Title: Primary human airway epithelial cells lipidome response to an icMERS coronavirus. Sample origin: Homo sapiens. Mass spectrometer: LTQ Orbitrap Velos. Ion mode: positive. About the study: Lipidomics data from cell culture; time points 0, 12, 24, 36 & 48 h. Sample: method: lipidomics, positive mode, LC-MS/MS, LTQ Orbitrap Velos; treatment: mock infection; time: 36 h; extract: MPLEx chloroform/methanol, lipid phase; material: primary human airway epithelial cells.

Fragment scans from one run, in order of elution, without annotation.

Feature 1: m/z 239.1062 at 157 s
# m/z (Th)	intensity
221.0776	100
220.1575	5
211.1240	7
203.1644	10
197.8596	5
197.1089	5
193.0500	16
181.0811	8
179.1302	10
177.1542	7
175.2068	4
163.0735	5
161.1138	4
151.1263	8
149.1823	4
133.0407	17
131.0952	4
125.1148	4
104.9746	7
89.1195	6

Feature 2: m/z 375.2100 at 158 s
# m/z (Th)	intensity
366.9722	10
366.1142	14
358.0670	43
357.2136	100
347.2059	12
343.2488	8
339.2143	16
331.3475	15
330.2682	8
329.2305	13
322.2917	6
319.0274	9
313.2696	10
312.2337	5
299.7967	8
283.3266	11
277.1964	13
273.3049	10
267.2244	6
255.0941	7
253.2915	6
244.1228	10

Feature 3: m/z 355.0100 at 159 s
# m/z (Th)	intensity
355.0122	30
309.0055	4
294.9905	6
285.0096	17
261.0217	100
217.1047	6

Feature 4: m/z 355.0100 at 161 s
# m/z (Th)	intensity
346.8166	23
346.0991	35
338.1351	17
337.1956	100
336.2000	10
323.1393	7
322.0731	6
319.2554	12
311.2314	9
310.1324	5
309.2476	20
297.0442	12
295.2506	6
293.2385	6
281.2286	6
267.0571	9
260.9885	30
253.1540	5
249.1053	6
197.2451	4

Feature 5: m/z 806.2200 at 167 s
# m/z (Th)	intensity
789.3707	60
788.7615	34
771.2402	100

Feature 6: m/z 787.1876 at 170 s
# m/z (Th)	intensity
778.8168	10
774.2684	7
771.4580	6
770.4265	43
769.4591	100
768.7996	26
752.4180	11
751.2522	10
742.6156	8
726.3374	8
724.5876	10
706.5238	9
689.7909	6
688.5938	6
687.3866	11
633.7684	39
632.6793	31
605.7847	25
602.6863	54
601.6383	29
407.4034	6
184.0283	33

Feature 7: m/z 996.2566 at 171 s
# m/z (Th)	intensity
979.3698	13
978.5475	11
961.3367	100
813.3430	9
769.3558	6

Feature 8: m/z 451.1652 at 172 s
# m/z (Th)	intensity
442.8062	5
433.2228	50
395.1570	100
387.2633	55

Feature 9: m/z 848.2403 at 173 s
# m/z (Th)	intensity
831.3209	100
830.4381	20
813.3435	47
769.3463	7
665.3347	6
663.6963	6
385.1474	5

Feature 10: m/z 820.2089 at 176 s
# m/z (Th)	intensity
803.3165	29
802.5048	32
785.2455	100
645.9568	5
635.7134	21
617.5571	4

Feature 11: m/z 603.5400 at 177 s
# m/z (Th)	intensity
587.7814	9
586.4622	37
585.3922	61
568.3915	10
567.3716	8
547.4857	10
543.3558	8
540.3989	7
529.5610	25
341.3085	88
321.2699	46
319.2733	30
267.2311	10
265.2064	100
263.2364	11
247.2837	28
245.2707	9
165.1853	8
163.1646	7
161.1658	8
149.1236	13
134.9920	10

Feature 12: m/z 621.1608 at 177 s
# m/z (Th)	intensity
613.0867	8
612.3782	5
604.5098	13
603.5012	22
596.9637	6
578.2558	4
577.2286	100
576.1908	4
533.2134	4
361.9625	4
193.0516	18

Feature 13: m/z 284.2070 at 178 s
# m/z (Th)	intensity
239.1490	100
195.1232	6
178.1158	7
177.1122	18
151.0965	6
134.0893	34
133.0860	87
90.0631	17

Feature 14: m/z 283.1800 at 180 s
# m/z (Th)	intensity
239.1492	7
195.1229	7
177.1123	25
133.0860	100

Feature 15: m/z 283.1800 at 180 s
# m/z (Th)	intensity
265.1198	27
239.1254	14
221.0547	11
195.1029	17
177.0710	100
133.0465	75
89.0605	43

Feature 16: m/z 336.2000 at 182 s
# m/z (Th)	intensity
336.2030	14
327.7394	6
319.1661	78
318.1950	100
301.1311	26
300.2904	12
291.0237	68
290.2011	9
278.2256	8
276.1732	7
273.2389	7
261.1502	8
251.1700	20
201.1451	9
169.0356	23
131.0378	12
123.0862	19
115.1559	20
113.1264	8
111.1527	7
100.9997	18
99.0758	11

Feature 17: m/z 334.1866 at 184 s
# m/z (Th)	intensity
317.1275	100
316.2381	38
299.2359	22
285.2118	11
271.2267	17
267.2194	12
241.2204	11
204.0760	16
171.0732	43
169.0641	33
167.1603	17
157.0895	12
155.0751	20
149.0527	27
141.1348	10
123.1163	14
115.0109	38
113.0737	33
111.0930	21
101.1403	42
99.0115	14
97.0842	35

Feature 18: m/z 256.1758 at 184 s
# m/z (Th)	intensity
239.1815	100
238.1643	24
224.1263	21
213.1844	11
196.1311	72
195.2024	13

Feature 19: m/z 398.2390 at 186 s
# m/z (Th)	intensity
390.2412	8
389.2974	5
381.2554	47
380.2430	100
366.3580	5
363.2024	25
362.4340	6
354.3329	5
338.2498	13
324.2345	13
323.2887	11
310.2982	8
279.2974	5
268.2246	13
267.2133	10
266.1716	6
257.2174	12
239.2548	5
237.2177	5
210.1808	6
209.0914	11
195.1830	5

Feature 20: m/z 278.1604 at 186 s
# m/z (Th)	intensity
266.3087	35
260.1642	59
178.1228	43
174.1487	87
164.1069	100
160.1194	32
139.0760	29
123.0408	34
121.0884	33

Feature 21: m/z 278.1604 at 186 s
# m/z (Th)	intensity
261.2305	44
260.2272	100
246.1709	7
243.2531	21
234.1604	5
233.2899	7
221.1959	11
220.2654	14
218.2234	11
215.1147	21
204.2226	18
197.0364	15
195.2365	6
193.2256	6
191.1890	8
187.1939	8
185.2201	5
179.2313	6
164.1960	9
99.1384	6

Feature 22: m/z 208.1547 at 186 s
# m/z (Th)	intensity
193.1300	6
191.1809	22
190.2283	100
189.1962	18
180.9715	12
180.1534	45
178.0570	4
176.0540	10
167.2158	7
166.0480	28
162.1223	5
151.0335	5
150.1584	81
147.1767	31
146.1519	41
138.1310	11
136.0856	7
134.1395	6
132.1544	19
126.1313	59
103.0981	10
70.1039	5

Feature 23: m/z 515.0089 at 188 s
# m/z (Th)	intensity
268.9991	57
186.9958	100
104.9926	37

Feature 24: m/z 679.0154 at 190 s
# m/z (Th)	intensity
268.9988	100
186.9955	42
104.9924	11

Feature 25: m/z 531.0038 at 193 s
# m/z (Th)	intensity
268.9991	25
226.9883	100
203.0657	6
186.9956	26
144.9850	19
104.9925	11

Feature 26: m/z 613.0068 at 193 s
# m/z (Th)	intensity
285.0690	5
268.9987	39
226.9881	100
203.0656	8
186.9956	27
144.9849	14
104.9925	8

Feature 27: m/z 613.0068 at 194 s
# m/z (Th)	intensity
569.0674	100
567.7961	4
555.0895	43
531.0952	18
449.1580	7

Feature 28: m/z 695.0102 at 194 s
# m/z (Th)	intensity
390.9946	10
308.9911	9
284.9735	6
268.9987	61
226.9881	100
203.0658	4
186.9954	16
144.9850	5
104.9923	5

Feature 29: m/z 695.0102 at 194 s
# m/z (Th)	intensity
651.0092	100
637.0406	45
613.0171	8
530.9979	23

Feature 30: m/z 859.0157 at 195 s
# m/z (Th)	intensity
848.8483	9
847.5531	6
841.5802	21
830.0636	24
827.1436	5
816.0020	7
815.2152	100
814.0470	10
813.4097	8
811.5587	7
802.3396	8
801.1415	74
784.5835	10
777.0564	16
771.4088	10
711.3721	5
695.1395	21
679.2922	5
671.0355	7
666.7065	5
602.5692	7
524.4101	5

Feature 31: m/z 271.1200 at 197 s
# m/z (Th)	intensity
197.0787	57
189.0500	13
137.0576	11
128.9537	100
125.0211	7
123.0420	19
106.9966	17
105.9963	4
104.9925	40

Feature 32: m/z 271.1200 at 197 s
# m/z (Th)	intensity
253.1964	16
239.1331	5
225.2574	5
211.1595	6
197.1159	100
188.9954	37
187.0628	13
181.1685	8
155.1390	5
137.1719	27
125.0703	10
122.9461	10

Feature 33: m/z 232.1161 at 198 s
# m/z (Th)	intensity
215.9578	55
215.1725	71
214.1340	50
212.1203	11
200.1260	45
197.1313	91
186.1258	25
180.8708	15
178.8570	18
174.2155	82
172.1789	34
149.9505	100
126.0131	6
96.9384	5
95.0077	22

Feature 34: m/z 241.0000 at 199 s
# m/z (Th)	intensity
223.1318	40
209.0785	100
206.8955	28
199.9441	31
179.9420	28
144.9848	84
141.1436	30
104.9926	100
100.8781	27

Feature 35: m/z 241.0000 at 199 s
# m/z (Th)	intensity
227.0347	37
223.1392	100
213.1476	12
209.0573	17
205.1092	6
196.1706	7
185.1533	4
181.1617	9
179.0461	8
177.2147	7
158.9654	29
145.0799	5
135.1704	11
134.0322	19
77.0232	12

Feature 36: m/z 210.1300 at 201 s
# m/z (Th)	intensity
192.0933	86
174.1690	4
118.1481	38
106.0683	100

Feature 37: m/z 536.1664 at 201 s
# m/z (Th)	intensity
415.0369	42
359.0291	16
344.9767	21
341.0184	6
299.0621	100
281.0515	47
239.0951	7
223.0638	10
221.0846	8
167.0556	18
149.0451	46

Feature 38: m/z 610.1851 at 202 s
# m/z (Th)	intensity
418.9959	9
415.0368	11
400.9851	9
355.0704	100
344.9763	5
299.0621	24
285.0099	30
281.0514	10
239.0951	19
221.0845	24
167.0556	6
149.0451	15
128.9535	4

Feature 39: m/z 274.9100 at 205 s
# m/z (Th)	intensity
258.1879	24
257.2812	100
247.2375	17
239.2068	12
229.2858	5
216.1495	5
193.1984	6
185.1179	12
175.0972	8
171.1536	6
153.1833	5
144.9898	11
135.0855	5
131.0203	4
129.1490	14
127.1039	7

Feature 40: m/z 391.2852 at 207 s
# m/z (Th)	intensity
374.2422	4
373.3053	9
347.0467	6
307.2272	4
279.1298	99
261.2385	22
167.1273	16
149.0774	100
113.1167	42
71.0851	20

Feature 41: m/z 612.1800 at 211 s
# m/z (Th)	intensity
420.9935	10
417.0357	13
402.9825	12
357.0679	100
356.0708	36
355.0706	63
301.0596	15
300.0633	8
299.0623	18
287.0072	19
286.0104	9
285.0100	27
283.0481	8
281.0513	8
241.0921	8
240.0959	7
239.0954	20
223.0810	10
222.0849	8
221.0848	27
167.0557	10
149.0451	25

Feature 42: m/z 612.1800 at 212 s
# m/z (Th)	intensity
595.1129	8
579.1127	8
373.1592	6
357.0608	100
356.0346	43
355.0582	60
283.0543	4
223.1440	4

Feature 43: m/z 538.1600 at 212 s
# m/z (Th)	intensity
417.0354	78
416.0370	13
415.0374	9
361.0264	19
359.0294	7
346.9750	28
345.9772	7
344.9763	13
343.0156	8
301.0593	100
300.0627	42
299.0620	81
283.0488	46
282.0518	18
281.0515	40
223.0648	10
221.0851	8
169.0518	7
167.0558	29
151.0419	18
150.0441	9
149.0451	70

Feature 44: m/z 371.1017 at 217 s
# m/z (Th)	intensity
355.0700	64
299.0603	6
288.8615	4
285.0098	100
266.9976	6
206.9819	5
128.9536	14

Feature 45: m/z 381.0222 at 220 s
# m/z (Th)	intensity
372.4188	9
364.1092	62
363.0950	100
345.2885	12
336.8593	9
320.9255	14
308.9191	12
293.1265	8
290.9179	28
206.9317	6

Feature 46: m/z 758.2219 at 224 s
# m/z (Th)	intensity
714.3970	17
686.4048	9
503.1118	7
429.0866	14
415.0362	54
359.0289	72
355.0692	34
344.9770	18
341.0180	24
299.0621	100
285.0104	11
281.0517	48
239.0946	20
225.0430	24
221.0846	33
167.0555	25
149.0452	52

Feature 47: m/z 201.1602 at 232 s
# m/z (Th)	intensity
184.1201	12
171.1260	21
168.1761	28
156.0732	59
145.0739	9
138.9157	5
138.0876	74
123.1337	14
102.0414	19
74.0605	100

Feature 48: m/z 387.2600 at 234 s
# m/z (Th)	intensity
370.2170	11
369.2127	5
313.1645	8
255.0946	15
195.0398	8
183.0441	4
181.0307	6
171.0719	100

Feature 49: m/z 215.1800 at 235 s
# m/z (Th)	intensity
198.1954	10
197.1950	26
182.1606	16
181.2173	14
169.1520	6
159.1706	6
157.0817	16
156.1053	64
155.0944	12
140.1804	9
139.1192	13
138.0977	42
137.1725	8
127.1154	5
126.0584	4
123.1078	51
121.1469	14
116.0600	14
100.1132	7
99.1075	18
97.0884	92
74.0813	100

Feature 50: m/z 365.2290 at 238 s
# m/z (Th)	intensity
346.7407	21
291.0613	24
203.0537	78
185.0421	34
182.1682	22
101.1156	52
100.1120	100

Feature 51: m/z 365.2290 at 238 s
# m/z (Th)	intensity
348.1078	22
347.2527	100
338.3430	10
334.1438	7
333.2344	9
330.2631	12
329.2912	20
323.3474	7
319.2742	8
307.2011	23
305.1039	19
302.2403	8
282.1737	7
277.1331	14
266.2663	8
252.2392	7
248.0746	7
246.0761	7
221.2249	7
203.1819	14
168.9594	6
101.1218	17

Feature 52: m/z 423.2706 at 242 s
# m/z (Th)	intensity
414.8454	100
406.2537	16
405.2758	40
393.2291	4
379.2790	7
365.2678	6
363.3091	7
335.2212	5
329.2403	10
327.1790	4
305.0667	6
303.1909	6
288.1390	5
223.1092	6
209.0238	6

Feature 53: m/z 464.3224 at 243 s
# m/z (Th)	intensity
464.3200	4
456.1821	5
455.2277	4
447.2342	17
446.4429	45
347.1781	19
329.1326	100
313.2479	5
295.1407	54
177.1300	4
171.1364	5
157.0940	5
141.0176	4
123.0040	10
100.0997	32

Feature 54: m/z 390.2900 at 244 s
# m/z (Th)	intensity
373.1750	30
372.2569	16
355.1819	5
330.3120	6
291.2293	52
289.9783	4
273.0175	7
181.1290	5
174.1056	14
171.1920	4
155.1529	5
123.0180	31
121.1255	8
101.0959	7
100.0708	100

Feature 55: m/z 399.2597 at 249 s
# m/z (Th)	intensity
381.2551	100
355.3560	6
339.2630	5
337.2285	17
325.1245	6
311.2202	14
293.1894	24
275.2201	8
267.1343	7
255.1813	15
251.1958	4
249.1658	19
239.1666	11
231.1068	23
205.2148	4
195.1039	12
187.0845	12
177.0761	15
143.0537	8
133.0394	24
99.0739	4
89.0466	7

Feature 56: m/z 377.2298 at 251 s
# m/z (Th)	intensity
375.3597	15
369.3575	31
368.6690	35
367.3044	23
359.3137	100
348.9660	16
345.3513	16
342.2632	23
331.2918	25
329.3150	41
319.2322	25
317.0924	35
303.1710	35
289.2951	40
271.1063	22
235.9158	45
229.1663	20
221.1528	17
213.2281	23
211.1752	14
205.2435	20
195.0242	19

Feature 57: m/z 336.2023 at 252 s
# m/z (Th)	intensity
319.1895	75
318.2180	100
304.2476	9
301.1476	59
294.9637	10
291.1384	56
276.1998	13
261.1915	13
255.2593	8
251.2301	22
242.9338	8
201.1965	23
181.0841	8
169.0910	15
165.0802	9
155.0576	8
141.1685	15
123.0419	43
115.0404	48
111.0898	9
101.0933	14
97.1279	11

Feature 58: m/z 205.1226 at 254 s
# m/z (Th)	intensity
188.0105	41
187.1060	100
177.1078	39
175.0954	6
163.9905	6
163.1731	26
161.0825	26
159.1322	21
156.1247	4
149.0877	40
135.0428	6
133.1477	12
131.1015	14
130.0437	6
123.1298	4

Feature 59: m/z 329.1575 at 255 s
# m/z (Th)	intensity
312.2127	12
311.2763	9
271.2267	5
255.1164	100
253.0878	7
239.0933	8
237.0879	6
209.0666	11
197.0714	30
195.1155	20
183.0487	29
181.0460	20
138.0450	7
137.0324	35
123.0259	12

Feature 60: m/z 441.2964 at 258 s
# m/z (Th)	intensity
433.0385	53
424.2507	22
423.3490	100
409.3242	24
397.1839	22
383.2868	50
382.2050	17
381.2470	56
367.2715	48
362.1896	17
353.3059	26
323.1962	30
309.2021	63
295.0610	20
283.1337	46
269.2142	20
267.1652	26
253.1704	17
251.1895	22
237.1774	18
195.1221	18
187.0793	95

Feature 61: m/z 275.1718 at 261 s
# m/z (Th)	intensity
258.1593	67
257.2696	26
240.1793	13
215.2082	6
59.0873	100

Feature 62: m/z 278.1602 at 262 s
# m/z (Th)	intensity
261.1649	52
260.2602	76
251.3122	7
246.1385	8
243.2057	21
233.2770	7
227.2034	7
221.1815	8
218.2129	4
215.1081	100
204.2130	14
202.1653	4
192.1471	17
181.0733	20
137.1620	7
129.1046	15
115.0813	9
59.0696	13

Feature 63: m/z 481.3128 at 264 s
# m/z (Th)	intensity
481.3134	5
472.8891	100
464.3260	9
463.2598	17
423.2650	6
405.2213	23
387.2073	23
369.2405	21
353.2484	6
157.0039	8
